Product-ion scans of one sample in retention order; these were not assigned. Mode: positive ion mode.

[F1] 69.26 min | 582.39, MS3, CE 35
m/z	Abund
200.968	616
341.361	540
369.346	475
381.382	661
383.323	839
386.397	1141
387.255	3704
398.096	719
399.388	2966
415.295	632
447.371	965
448.283	605
449.428	531
464.196	456
486.982	666
492.119	507
493.429	647
522.193	1716
529.849	442
537.418	1489
538.276	1064
546.414	1219
549.279	484
552.275	1552
554.389	4092
564.336	10000
565.263	2559
567.396	9609

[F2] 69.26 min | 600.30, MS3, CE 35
m/z	Abund
295.037	727
296.189	424
302.131	562
304.489	590
344.360	328
418.158	1147
419.191	2496
433.620	254
459.221	226
476.273	1635
477.348	10000
527.346	759
538.600	348
556.450	332
571.769	698
572.519	2268
582.461	3884
583.340	1180
584.609	286
585.452	762

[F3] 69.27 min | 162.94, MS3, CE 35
m/z	Abund
106.890	10000
116.972	870
135.059	7197

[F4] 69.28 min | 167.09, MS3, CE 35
m/z	Abund
97.071	257
107.034	10000
138.247	371
139.048	1748

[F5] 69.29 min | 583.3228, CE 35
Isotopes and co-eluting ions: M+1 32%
m/z	Abund
269.020	270
297.218	2861
299.360	309
341.388	3818
403.331	229
539.406	289
565.339	10000

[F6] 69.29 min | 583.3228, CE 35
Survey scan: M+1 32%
m/z	Abund
237.202	461
297.164	7651
298.235	1626
299.240	731
304.233	241
341.373	2180
402.169	437
510.386	252
539.480	493
540.385	254
555.454	235
565.318	10000
566.300	7363
567.462	293
568.381	209

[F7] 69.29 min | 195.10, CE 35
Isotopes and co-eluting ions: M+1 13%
m/z	Abund
135.055	262
162.985	10000
166.997	622

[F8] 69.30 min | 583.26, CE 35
m/z	Abund
297.159	2839
299.245	312
341.374	3608
402.273	220
539.390	217
565.257	10000
566.350	343

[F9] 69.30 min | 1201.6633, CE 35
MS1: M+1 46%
m/z	Abund
576.869	707
1147.073	1715
1168.990	1261
1181.915	10000

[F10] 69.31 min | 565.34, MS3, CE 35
m/z	Abund
341.337	10000
547.360	257

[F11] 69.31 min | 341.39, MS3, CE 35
m/z	Abund
109.035	7188
125.041	4856
135.034	5576
137.078	2554
165.181	1203
173.415	2549
179.035	3457
187.467	1942
201.182	4890
265.410	3889
267.188	1345
285.400	4036
299.188	5938
327.221	10000

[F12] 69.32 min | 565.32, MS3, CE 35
m/z	Abund
341.399	10000
477.462	804
478.380	254
492.363	253
506.529	600
507.216	255
522.970	233
547.266	257
548.295	274
550.343	253

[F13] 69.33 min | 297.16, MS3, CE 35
m/z	Abund
203.714	376
209.111	1873
210.144	1285
237.072	3281
238.096	1942
251.022	576
252.091	504
253.158	652
254.966	368
269.142	10000
270.156	928
279.346	281

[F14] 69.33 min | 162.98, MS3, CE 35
m/z	Abund
106.928	10000
117.035	812
134.983	6089
145.052	204

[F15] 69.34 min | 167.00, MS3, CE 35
m/z	Abund
92.900	456
106.916	10000
123.005	320
123.939	358

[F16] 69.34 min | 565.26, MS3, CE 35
m/z	Abund
341.357	10000
547.310	621

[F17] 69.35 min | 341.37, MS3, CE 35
m/z	Abund
107.011	698
109.026	8877
111.046	2693
121.064	731
123.122	2708
125.182	2578
134.879	1171
137.027	3047
144.981	906
150.647	310
153.148	1372
155.050	473
165.291	884
171.777	2500
178.956	672
180.889	1188
207.378	311
229.188	1310
247.359	1655
249.119	2491
265.404	486
267.302	3394
285.340	10000
299.467	244

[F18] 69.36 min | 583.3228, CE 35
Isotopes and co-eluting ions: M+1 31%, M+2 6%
m/z	Abund
297.193	2206
299.210	223
565.267	10000
566.233	307

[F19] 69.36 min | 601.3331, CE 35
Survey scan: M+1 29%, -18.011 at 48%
m/z	Abund
184.027	897
211.003	807
259.275	1078
265.920	666
278.062	772
282.788	934
335.086	2198
337.954	676
339.341	767
341.253	609
377.204	1609
419.184	530
424.370	886
463.156	1288
464.135	962
488.926	813
512.618	666
516.314	4182
539.353	3181
541.390	558
565.474	2832
566.376	1324
581.534	648
583.627	7695
584.259	10000
585.364	984
587.597	1016
593.032	2700

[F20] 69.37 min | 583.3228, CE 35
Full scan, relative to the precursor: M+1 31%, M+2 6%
m/z	Abund
269.185	252
297.168	6284
298.120	1278
299.208	824
341.399	1904
342.313	910
402.396	373
510.429	381
539.570	218
565.296	10000
566.352	4668
567.410	217

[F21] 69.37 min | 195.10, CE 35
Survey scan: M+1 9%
m/z	Abund
135.116	210
163.065	10000
167.070	580

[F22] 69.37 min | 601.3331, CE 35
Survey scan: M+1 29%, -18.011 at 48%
m/z	Abund
257.276	2107
351.368	2183
355.082	7529
373.372	3726
385.135	2859
403.392	1320
413.224	4041
426.099	2947
438.289	1367
439.155	1836
466.570	1929
470.522	3838
473.411	7622
512.733	5269
521.283	2915
526.447	1436
535.538	3015
538.240	1855
539.265	2300
557.027	5249
561.847	4470
567.818	3340
570.765	3645
571.539	1890
584.338	3843
585.192	10000
588.545	1586
594.296	2607

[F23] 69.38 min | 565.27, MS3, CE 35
m/z	Abund
341.376	10000
547.414	322

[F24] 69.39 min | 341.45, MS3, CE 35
m/z	Abund
103.155	704
109.010	1715
111.152	276
117.165	1147
120.675	1051
122.881	1499
125.027	1570
135.031	1779
137.372	580
139.131	396
145.027	999
150.901	464
167.182	374
177.259	995
247.257	1818
248.770	241
249.448	418
265.324	2150
267.084	2334
284.831	1696
285.449	10000
323.466	2191

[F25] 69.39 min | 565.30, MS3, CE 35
m/z	Abund
341.385	10000
477.378	574
506.355	434
547.390	337
548.303	259

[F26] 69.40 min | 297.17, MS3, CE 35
m/z	Abund
209.131	1829
210.368	429
237.056	4568
238.157	1838
239.525	378
242.150	296
251.256	1416
252.275	231
255.189	230
269.159	10000
270.157	931
279.158	983

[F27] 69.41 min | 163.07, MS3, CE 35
m/z	Abund
106.914	10000
116.980	747
135.037	6665

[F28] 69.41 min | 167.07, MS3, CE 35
m/z	Abund
106.976	10000
121.031	386
124.104	354
139.247	315

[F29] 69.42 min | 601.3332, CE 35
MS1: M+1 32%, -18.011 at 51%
m/z	Abund
227.232	883
267.187	480
288.225	949
293.307	1344
328.933	1013
342.369	385
351.221	2827
372.282	727
379.272	359
399.262	1879
404.654	1968
413.253	828
489.275	1060
536.895	1041
539.420	1019
556.148	1054
566.745	3125
567.492	519
571.406	515
579.518	1890
583.334	10000
584.303	7393
586.239	5093
587.323	851

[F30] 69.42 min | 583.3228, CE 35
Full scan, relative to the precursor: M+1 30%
m/z	Abund
269.197	323
297.159	5698
298.161	1289
299.278	677
341.352	1891
342.363	1063
402.318	309
539.537	307
540.438	240
565.260	10000
566.410	4604

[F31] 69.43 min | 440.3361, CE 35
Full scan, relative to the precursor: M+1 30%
m/z	Abund
143.973	1285
144.918	4556
149.002	840
151.148	722
153.114	1378
162.851	1166
173.169	837
179.095	1098
181.053	876
195.174	1093
206.915	861
215.181	817
219.060	10000
233.132	1927
235.203	1104
237.067	2316
243.062	4048
273.298	717
279.284	3157
307.048	1569
355.203	2815
381.175	1344
382.356	963
398.009	976
408.125	839
422.230	4255
425.404	917
431.898	859

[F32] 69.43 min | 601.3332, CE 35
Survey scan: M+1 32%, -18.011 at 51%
m/z	Abund
313.181	881
326.201	1261
327.407	674
355.205	571
367.170	980
384.073	1127
407.369	900
440.296	742
447.171	688
468.377	450
469.180	510
493.415	404
505.126	1445
506.183	3838
506.898	1914
513.308	2708
515.033	536
517.973	591
542.106	892
543.245	1062
553.488	2942
556.891	760
561.304	502
562.654	651
571.782	2773
585.172	10000
586.347	1864
588.404	651

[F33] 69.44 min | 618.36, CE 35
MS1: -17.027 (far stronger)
m/z	Abund
308.282	2375
444.333	2468
482.493	1532
487.480	4902
501.374	2556
562.081	1459
572.246	1327
582.656	1193
586.607	3047
600.418	5195
601.273	10000
604.258	4749

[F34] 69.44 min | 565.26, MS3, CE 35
m/z	Abund
225.046	259
341.470	10000
416.236	398
443.213	225
477.552	1909
478.438	387
493.277	277
506.510	837
523.486	600
547.475	1270
548.596	454
550.470	430
551.419	312

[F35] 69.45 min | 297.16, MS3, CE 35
m/z	Abund
166.990	258
195.220	233
197.186	410
198.029	253
209.215	4211
210.275	897
223.096	917
237.161	3796
238.146	1015
239.361	307
251.148	1971
253.171	311
254.129	222
255.230	746
264.888	217
267.289	515
268.581	243
269.250	10000
270.251	1216
279.346	1104
280.107	647

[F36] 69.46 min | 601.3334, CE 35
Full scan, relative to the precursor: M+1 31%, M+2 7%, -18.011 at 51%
m/z	Abund
249.127	800
262.123	1097
290.216	1741
350.184	1161
373.763	1345
395.451	1124
404.785	883
463.311	1250
470.414	1276
487.301	3274
489.484	1729
502.542	941
526.114	1649
527.416	841
537.473	2739
543.522	1187
553.472	992
555.851	1429
560.529	1417
565.232	1488
566.305	3579
570.239	1273
583.410	10000
584.265	6084
585.326	1096
586.353	1106
592.704	7290
593.384	2162

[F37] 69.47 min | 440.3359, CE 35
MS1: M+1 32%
m/z	Abund
131.075	1759
135.055	4275
136.911	971
145.030	3213
149.034	1892
157.036	2910
159.036	1271
161.142	3821
163.085	3367
165.161	1964
173.017	2372
177.185	919
179.227	1613
187.010	2107
194.961	961
219.175	9233
233.253	1459
237.101	4155
243.235	10000
257.308	1044
261.154	3210
279.297	5732
343.267	1174
355.114	1084
363.317	3435
380.341	1052
395.162	1102
421.985	3083

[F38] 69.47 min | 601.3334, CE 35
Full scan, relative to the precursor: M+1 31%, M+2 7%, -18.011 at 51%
m/z	Abund
255.255	1729
260.928	4170
302.029	1293
315.159	1578
332.162	967
360.173	942
361.124	1570
378.339	2756
409.082	735
409.987	541
417.172	2015
463.423	5259
473.429	2184
476.904	4126
487.100	1615
490.085	1475
507.826	563
538.425	2465
547.108	657
548.905	1271
549.705	1873
560.205	2764
566.435	928
567.528	3567
582.022	1742
584.534	10000
585.434	3916
586.406	3115

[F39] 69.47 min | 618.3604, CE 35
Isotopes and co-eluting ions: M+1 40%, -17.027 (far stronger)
m/z	Abund
170.971	1395
256.269	787
281.262	708
292.346	541
327.193	1541
337.129	1166
399.332	1323
405.984	1329
412.264	2311
424.050	2107
442.677	864
456.214	2496
519.033	454
520.849	1373
522.279	557
527.791	508
535.546	908
541.176	1121
545.314	2052
552.477	541
559.016	986
565.508	772
570.106	1599
583.253	831
588.291	414
600.200	10000
601.679	602
608.906	2515

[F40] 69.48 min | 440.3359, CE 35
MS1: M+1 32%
m/z	Abund
135.180	2065
144.987	3723
147.047	864
154.971	1799
162.908	2408
166.955	2422
168.793	1699
217.181	1770
219.143	4990
220.136	10000
237.068	1250
252.216	2399
261.301	5776
265.928	3733
267.279	2380
276.180	3022
289.356	3889
316.188	1479
325.318	1073
330.165	2646
335.251	1444
356.366	1573
363.245	4468
391.382	875
395.137	1672
423.255	5347
427.276	1432
432.407	1804

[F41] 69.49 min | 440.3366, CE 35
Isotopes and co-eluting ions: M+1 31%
m/z	Abund
135.097	2169
137.075	1218
144.985	6450
149.040	2133
151.115	1583
159.167	4631
163.098	3052
175.183	1120
179.071	2413
189.104	1144
191.215	3767
198.992	1109
203.934	1194
217.270	1231
237.234	3982
243.242	10000
261.209	3386
267.168	1285
279.223	9551
297.191	1102
307.265	1593
327.326	1794
355.268	942
363.376	5215
381.289	4431
404.748	1121
422.063	4475
431.031	1345

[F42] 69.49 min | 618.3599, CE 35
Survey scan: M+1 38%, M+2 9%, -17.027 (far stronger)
m/z	Abund
229.050	784
251.255	890
283.296	462
295.077	355
317.874	903
343.224	1475
389.398	4561
433.667	583
439.672	2808
442.215	869
448.193	2200
453.363	3569
454.490	3828
466.165	1370
477.228	939
480.683	1666
481.577	1538
533.172	1495
558.193	1122
559.837	6587
570.363	2070
572.475	3501
582.010	2913
585.911	744
589.751	1001
599.835	10000
600.572	5850

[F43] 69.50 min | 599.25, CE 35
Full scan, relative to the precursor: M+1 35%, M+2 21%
m/z	Abund
287.230	4019
350.347	231
384.701	215
387.307	243
403.363	550
418.495	220
426.014	228
462.216	238
537.333	792
538.494	356
539.392	296
555.264	410
556.185	202
557.340	202
563.298	1290
566.740	469
567.553	437
581.324	10000
582.493	684
584.307	751

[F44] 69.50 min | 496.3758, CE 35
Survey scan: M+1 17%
m/z	Abund
166.993	384
184.128	1302
248.178	627
269.277	554
297.350	486
313.068	1128
342.294	522
356.355	512
360.006	581
361.225	421
372.111	492
375.235	941
377.932	418
407.728	1395
419.801	1248
432.283	697
450.931	1324
459.305	674
460.394	1489
464.038	8848
465.049	754
466.563	594
468.134	548
477.707	4573
478.417	10000
479.083	1398
482.171	392
486.757	1533

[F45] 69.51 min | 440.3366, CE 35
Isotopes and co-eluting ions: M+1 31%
m/z	Abund
131.043	837
135.019	1769
144.060	1148
145.064	4302
147.109	923
149.082	1644
163.059	861
173.068	2876
177.018	951
187.097	1582
195.062	1050
205.254	1171
217.256	1434
219.247	10000
220.163	1718
223.198	869
237.208	2173
238.148	854
243.215	3582
244.142	1158
251.167	1049
261.200	3293
279.290	3982
293.133	865
363.324	2998
381.394	1617
382.422	785
423.338	1265

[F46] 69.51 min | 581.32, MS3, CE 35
m/z	Abund
291.128	645
302.981	1042
307.365	1147
323.351	765
343.239	1263
356.578	2048
385.406	540
386.430	1814
398.237	875
400.456	793
416.252	797
447.146	498
449.263	1537
475.517	875
492.956	489
508.343	721
521.452	930
522.380	1014
536.333	856
537.392	2299
539.216	815
545.288	1571
548.480	752
549.351	583
553.268	2756
562.733	1635
563.413	9883
566.350	10000

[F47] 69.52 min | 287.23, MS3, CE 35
m/z	Abund
122.135	1324
134.046	728
185.658	1356
202.374	275
210.106	233
214.063	799
226.110	3887
227.185	10000
240.137	2402
242.278	786
243.252	740
252.207	3394
269.157	5732
270.291	8643
272.061	5508

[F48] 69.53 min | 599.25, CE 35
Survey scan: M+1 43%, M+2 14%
m/z	Abund
227.200	656
270.198	201
287.197	4314
359.136	373
377.285	409
401.313	222
403.374	1144
462.528	330
514.199	492
521.319	348
537.365	548
538.401	256
555.081	270
563.452	740
580.540	449
581.377	10000
582.393	592
584.473	989

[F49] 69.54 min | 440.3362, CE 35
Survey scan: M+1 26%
m/z	Abund
135.073	3857
137.035	1621
143.989	1649
145.080	4534
148.966	2308
155.093	1554
159.048	1298
160.996	1967
163.170	1836
177.118	5195
187.238	1414
213.008	2544
219.147	9385
237.193	7578
238.262	1633
243.291	10000
251.102	2159
261.210	4561
279.337	7300
280.299	1515
293.338	1753
321.267	2812
356.026	4961
363.362	3953
364.285	1891
381.186	2507
413.202	1913
423.179	3848

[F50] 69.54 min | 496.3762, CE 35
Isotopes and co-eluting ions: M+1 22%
m/z	Abund
194.594	10000
455.589	3250

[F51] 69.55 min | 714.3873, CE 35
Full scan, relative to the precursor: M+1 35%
m/z	Abund
340.654	1827
373.184	1189
392.437	1804
410.397	558
412.284	688
434.883	557
503.159	1348
535.267	704
548.264	1226
549.810	1818
563.403	817
593.174	2046
595.252	10000
599.339	1209
600.347	646
601.059	2142
616.639	895
620.186	2047
636.349	4897
654.722	1875
655.369	616
657.675	2249
661.477	1024
670.424	5571
672.994	1385
682.318	1521
692.913	3108
695.708	8564

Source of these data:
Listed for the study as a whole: food metagenome, blank sample
Mass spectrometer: LTQ-FT (Thermo Fisher Scientific)
This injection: organism: food metagenome; food: Pork sausage Vienna
Data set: Untargeted metabolome analysis of foods using LC-MS (1)
Repository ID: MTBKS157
